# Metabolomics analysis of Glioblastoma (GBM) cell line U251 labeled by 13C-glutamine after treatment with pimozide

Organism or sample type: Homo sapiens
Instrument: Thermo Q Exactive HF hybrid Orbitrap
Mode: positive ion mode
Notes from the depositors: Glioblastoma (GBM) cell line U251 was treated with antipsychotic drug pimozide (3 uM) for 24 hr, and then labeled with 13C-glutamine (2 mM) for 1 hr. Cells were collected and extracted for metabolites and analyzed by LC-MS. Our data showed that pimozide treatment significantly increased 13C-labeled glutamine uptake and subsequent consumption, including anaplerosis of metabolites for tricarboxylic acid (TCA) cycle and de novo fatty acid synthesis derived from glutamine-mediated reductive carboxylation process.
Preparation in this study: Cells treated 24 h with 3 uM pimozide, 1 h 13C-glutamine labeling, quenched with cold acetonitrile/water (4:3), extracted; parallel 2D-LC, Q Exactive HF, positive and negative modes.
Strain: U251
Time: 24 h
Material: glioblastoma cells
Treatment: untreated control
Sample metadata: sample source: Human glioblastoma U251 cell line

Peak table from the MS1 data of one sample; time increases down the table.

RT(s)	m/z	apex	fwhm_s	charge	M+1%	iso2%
343	343.172	2.2e5	32	-	-	-
343	419.192	2.0e5	25	-	-	-
343	297.130	1.9e5	29	-	-	-
343	210.110	1.7e5	30	-	-	-
343	369.187	1.7e5	37	-	-	-
343	137.046	1.2e6	3	1	6	-
343	199.180	2.8e5	4	-	-	-
343	415.193	1.8e5	29	1	28	-
344	311.146	2.6e5	29	1	18	-
344	248.149	4.4e5	5	1	14	-
344	267.120	2.6e5	29	-	-	-
344	385.183	3.1e5	37	-	-	-
344	146.980	2.8e5	44	-	-	-
344	255.120	2.6e5	30	-	-	-
344	313.161	2.1e5	31	-	-	-
344	190.071	7.0e5	4	-	-	-
344	228.027	2.1e5	4	-	-	-
345	269.135	2.9e5	29	-	-	-
345	299.089	1.9e5	27	-	-	-
345	130.050	5.3e5	6	-	-	-
345	139.050	2.1e5	14	-	-	-
345	211.069	9.7e5	6	-	-	-
345	122.081	7.3e5	56	-	-	-
346	158.117	8.5e5	6	-	-	-
346	345.130	1.9e5	32	1	20	-
346	287.089	3.0e5	29	-	-	-
346	144.982	5.9e5	59	-	-	-
346	361.125	2.5e5	25	-	-	-
346	373.124	1.5e5	24	-	-	-
346	74.096	7.7e5	23	-	-	-
346	60.056	2.6e5	60	-	-	-
346	158.154	9.1e5	3	-	-	-
347	84.044	1.6e5	30	-	-	-
347	189.087	5.9e5	5	-	-	-
347	160.108	5.7e5	4	-	-	-
347	227.042	2.4e5	3	-	-	-
348	280.026	2.1e5	2	-	-	-
348	79.054	1.5e5	2	-	-	-
348	331.164	4.4e5	2	-	-	-
348	102.046	2.6e5	3	-	-	-
